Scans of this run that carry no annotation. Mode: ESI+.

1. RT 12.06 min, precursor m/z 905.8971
strong (>30%): 606.5504 604.5352 605.5467
medium (5-30%): 603.5298 623.4970 632.5692
weak (<5%): 888.7979 578.5190 625.5115 601.5174 902.8462

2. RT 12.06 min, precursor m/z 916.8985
strong (>30%): 916.8909 617.6208
medium (5-30%): 645.6525 561.5590 617.5552 619.6052 575.5740 589.5892 573.5561 59.0627 631.6433 603.5314
weak (<5%): 587.5759 643.6030 547.5413 603.5966 899.8725 559.5388 601.5123 834.6787 905.7775 605.5476 899.8391 533.5362 858.7049 856.6569 899.7937 606.5386 905.7364 913.9763 604.5392 531.5179 829.5611 619.5583 519.5029

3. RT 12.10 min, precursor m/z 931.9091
strong (>30%): 632.5679 604.5360 631.5669 873.7115 603.5350
medium (5-30%): 59.0633 914.8230 630.5471 634.5855 184.0739 629.5551 632.6358 606.5566 605.5478
weak (<5%): 100.1125 872.7051 649.5182 590.5684 844.6880 851.6885 602.5259 633.5793 928.8677

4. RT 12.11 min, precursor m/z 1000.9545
strong (>30%): 1000.9433 673.6455
medium (5-30%): 659.5948 983.9262 701.6519
weak (<5%): 703.6575 617.5889 701.6875 645.6105 979.9159 195.0401

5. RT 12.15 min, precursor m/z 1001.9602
strong (>30%): 674.6490 673.6509
medium (5-30%): 984.9268 701.6566 837.6996 702.6407 59.0625 702.6801 195.0398 659.6102 837.6492 941.5927 646.6315 907.7586 601.5182 617.5817 984.9570 660.5974 998.7556
weak (<5%): 880.7347 618.5651 835.6390 604.5383 894.7088 647.6591 704.6884 363.3562 603.5186 602.5126 661.5651 919.7036 778.6249 602.5298 938.5762 894.6738 843.7341

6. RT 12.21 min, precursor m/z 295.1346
strong (>30%): 195.0360 237.0832 116.9682
medium (5-30%): 134.9783 196.0383
weak (<5%): 152.9896 295.1373

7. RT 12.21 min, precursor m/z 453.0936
strong (>30%): 259.0643 217.0169
medium (5-30%): 453.0962
weak (<5%): 371.1626 258.2435

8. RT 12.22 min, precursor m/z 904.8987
strong (>30%): 605.5456 603.5328 604.5372 605.6184
medium (5-30%): 561.5577 575.5731 633.6515 589.5901 619.6359 547.5437 887.7997
weak (<5%): 617.6207 631.5642 631.6358 607.5598 577.5139 591.6068 887.8724 606.5536 602.5207 563.5760 533.5272

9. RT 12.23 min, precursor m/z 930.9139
strong (>30%): 930.9157 631.5665 631.6376
medium (5-30%): 603.5334 872.7144 659.6715 575.5742 589.5899 587.5721 561.5571 633.5724 603.6046 617.6202 913.8868 629.5450 573.5589
weak (<5%): 601.5151 913.8185 601.5858 100.1135 645.6569 184.0735 605.5399 630.5475 643.6421 547.5442 545.5251 604.5455 602.5125 533.5236 559.5475 629.6041 265.2527 633.6525 519.5139

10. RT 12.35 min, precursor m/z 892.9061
strong (>30%): 892.8988 619.6370 549.5578
medium (5-30%): 563.5768 605.6233 535.5405 879.7477 577.5891 593.5866 633.6534
weak (<5%): 59.0631 577.5148 591.6143 827.6674 856.4958 591.5842 521.5282 875.8274 857.7054 593.5339 810.6274 593.5593 578.5294 833.5893 875.8745 805.5613 313.3048 590.5240 207.9985 875.7310 605.5406 621.6328 620.6368 577.5355 606.5482 751.5370

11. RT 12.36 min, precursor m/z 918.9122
strong (>30%): 918.9127 619.6351 575.5748
medium (5-30%): 589.5898 561.5585 831.5841 59.0628 645.6516 647.6694 547.5403
weak (<5%): 901.8958 563.5773 603.6047 605.6209 631.6420 591.5953 633.6596 617.6232 645.6151 603.5341 577.5840 591.5678 621.6103 533.5247 915.8735 659.6723 575.5038 915.9583 915.6456 618.5391 549.5573 617.5543 337.0460 327.3277

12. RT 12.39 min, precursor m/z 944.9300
strong (>30%): 944.9290 645.6505
medium (5-30%): 59.0629 589.5903 601.5853 927.8995 617.6237 575.5724 603.6082 647.6216 587.5763 631.6337 561.5538
weak (<5%): 673.6809 615.5996 573.5572 88.0767 547.5464 659.6591 605.5339 941.7950 671.6343 837.6838 603.5377 559.5406

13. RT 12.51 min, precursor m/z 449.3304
strong (>30%): 59.0623 195.0352
medium (5-30%): 368.3437 386.3493 254.0919 255.0948 196.0380 116.9691 388.9948 373.0440 197.0397 389.2008 292.9995 389.0672 255.1140
weak (<5%): 419.3390 238.9850 329.0072 314.2820 272.9677 253.0935 404.9746 386.3827 362.8794 361.0267 329.9563 239.0059 285.0738 244.8183 133.1035 217.0196 177.1073 391.0610 372.1037 331.0404 329.0277

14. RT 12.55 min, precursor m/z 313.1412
strong (>30%): 149.0236 91.0552
medium (5-30%): 205.0852 313.1444 269.0336 295.0857 105.0303 226.9871 239.0732 187.0288 296.2279 59.0627 296.1923
weak (<5%): 256.0967 284.0935 121.0272 119.0891 168.1489 278.2195 65.0401 217.0222 253.1526 240.1319 295.2155

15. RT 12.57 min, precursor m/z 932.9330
strong (>30%): 932.9333 589.5909
medium (5-30%): 575.5761 633.6523 561.5594 603.6068
weak (<5%): 617.6191 633.5770 915.9112 645.6553 577.5881 619.6400 659.6698 631.5642 605.5491 632.5690 874.7167 100.1122 605.6158 563.5785 647.6665 661.6874 591.6046 547.5404 604.5310 631.6399 603.5311 845.6036 850.6756

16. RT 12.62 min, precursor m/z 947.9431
strong (>30%): 947.9382
medium (5-30%): 620.6013 619.6008 59.0632 648.6329 647.6428 906.7541
weak (<5%): 674.6589 887.6083 88.0762 604.5334 676.6934 843.7130 673.6572 930.8747 906.7927 879.7501 604.6028 944.8216 589.6095 577.5176 632.6425 860.6363 563.5891 881.7476 601.5222 591.5971 944.8755 648.5219 879.7327 660.5743 650.6617 930.9157 888.7956 100.1173 806.6483

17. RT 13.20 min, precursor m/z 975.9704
strong (>30%): 975.9792
medium (5-30%): 632.6340
weak (<5%): 604.6132 618.6294 958.9523 590.5936 603.6066 646.6589 59.0629 576.5837 648.6402 912.5538 835.6779 781.5773 645.6416 647.6552 578.5952 881.7446 690.6393 617.6268 907.7626 893.6863 893.7460 631.6263 88.0772 837.6746 618.6624 589.5821 915.6813 660.6627 659.6511 676.6888 691.6448 674.6919 912.5872 620.6348

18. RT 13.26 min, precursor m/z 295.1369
strong (>30%): 195.0359 237.0829 116.9681
medium (5-30%): 134.9783 196.0392
weak (<5%): 295.1357 152.9881

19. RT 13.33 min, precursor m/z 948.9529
strong (>30%): 948.9656
medium (5-30%): 591.6044 605.6187 563.5751 577.5865 619.6369 549.5614
weak (<5%): 661.6776 866.6538 535.5381 866.7333 675.7093 633.6448 649.5010 603.5349 675.6904 888.6116 675.6278 59.0633 931.7675 88.0778 807.6095 931.9387 327.3259 831.5849 651.5236 647.6795 599.5093 879.7307 912.5800 647.6645 863.7014 369.3796 576.5667 341.3454 649.6715

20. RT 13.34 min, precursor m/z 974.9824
strong (>30%): 974.9811
medium (5-30%): 603.6056 631.6356 617.6234 589.5908 575.5791 675.6999 645.6508
weak (<5%): 561.5594 690.6449 957.9450 619.6365 875.6579 563.5745 577.5898 547.5416 647.6783 591.6129 659.6604 549.5636 957.9799 914.5986 647.6303 673.6805 88.0770 880.7468 645.6729 659.6888 687.7294 703.7490 701.7345 675.6192 971.8271 661.6921 915.6832 914.6684

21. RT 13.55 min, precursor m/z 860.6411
strong (>30%): 675.6268 860.6360
weak (<5%): 563.5068 800.4338 575.4979

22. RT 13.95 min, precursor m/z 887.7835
strong (>30%): 887.7710
medium (5-30%): 741.4712
weak (<5%): 828.5016 59.0623 184.0732 702.6207 827.5747 602.5247 590.5233 702.6461 589.5178 851.4814 588.5100 603.5338 827.4523 827.4821 788.6084 788.6414 587.5036 600.4994 851.5169 828.5354 740.4692 459.2232 546.2546

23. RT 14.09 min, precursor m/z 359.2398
strong (>30%): 359.2406
medium (5-30%): 342.0970 239.0003 299.0117 217.0183 341.3040
weak (<5%): 227.0585 298.9517 267.2656 257.9713 296.9574 195.0417 256.9934 301.0681 299.1651 238.9266 256.9756 299.1919 178.9667 271.0454 196.9461 340.9410 298.9729 240.9886 59.0612 341.0955 166.0714 240.0038 229.0942 298.9045 299.1178 153.0656 239.1035 216.9475 342.1835 123.0894

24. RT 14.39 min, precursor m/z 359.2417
strong (>30%): 359.2399
medium (5-30%): 342.0966 238.9991 217.0175 299.0146 341.3043
weak (<5%): 298.9537 267.2693 257.9671 227.0601 195.0333 239.0258 136.9245 256.9810 238.9229 59.0623 196.9714 230.0474 256.9625

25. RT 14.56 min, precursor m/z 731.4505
strong (>30%): 731.4597
medium (5-30%): 184.0737 340.2922 339.2887 392.2953 238.9985 722.9393 259.0634
weak (<5%): 590.5609 393.2917 627.0598 537.4062 433.0280 133.0867 633.4784 217.0236 671.3564 177.1149 537.1378 495.1456 729.2452 463.3007 453.0953 89.0613 309.2003 537.3784 687.0767 671.1626 671.1772 633.5867 432.9988 221.1370 495.5011 343.1247 343.1434 341.3016

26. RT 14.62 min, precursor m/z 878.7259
strong (>30%): 878.7278 579.5274
medium (5-30%): 605.5458 578.5215 577.5170 604.5352
weak (<5%): 369.3531 603.5353 693.6523 606.5535 691.6454 576.5035 861.7816 692.6542 607.5522 581.5330 819.0427 791.5546

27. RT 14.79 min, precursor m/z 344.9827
strong (>30%): 262.9810 344.9840 328.0811 181.0148
medium (5-30%): 104.9933 59.0626 180.9775 199.0247 225.0058
weak (<5%): 240.9644 241.0708 327.0798 196.9622 263.0233 216.0301 285.9406 285.0651

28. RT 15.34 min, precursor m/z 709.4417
strong (>30%): 709.4466
medium (5-30%): 700.9302 133.0860 217.0169
weak (<5%): 411.0490 605.0688 89.0607 611.4784 611.5275 177.1117 587.0525 237.0827 454.9998 221.1361 195.0345 649.0245 594.5309 265.1592 261.1230 397.2523 199.1243 184.9857

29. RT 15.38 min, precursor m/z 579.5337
strong (>30%): 579.5342
weak (<5%): 195.0363 519.1363 385.2234 475.0767 238.9989 385.3010 253.0898 385.1944 237.0838 385.3994 95.0862 59.0622

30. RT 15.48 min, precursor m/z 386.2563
strong (>30%): 386.2516 100.1129 369.1240
medium (5-30%): 327.0762 239.0004 368.3402 369.3923 323.9757 59.0629 369.2750 83.0874 369.2365
weak (<5%): 369.1870 281.9792 325.9518 265.9645 345.2179 267.1562 195.0357 116.9690 240.9266 325.9228 221.9341 88.0787 369.2984 217.0190 344.9806 341.9727 145.1032 284.9225 313.1221 184.9872 55.0571 369.3192 328.3197 325.8922

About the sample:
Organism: Mus musculus
Run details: method: QTOF positive mode; material: sciatic nerve; treatment: high-fat diet (54% kcal lard); genotype: wild type; time: 36 weeks of age; strain: BL6 (C57BL/6J)
Dataset: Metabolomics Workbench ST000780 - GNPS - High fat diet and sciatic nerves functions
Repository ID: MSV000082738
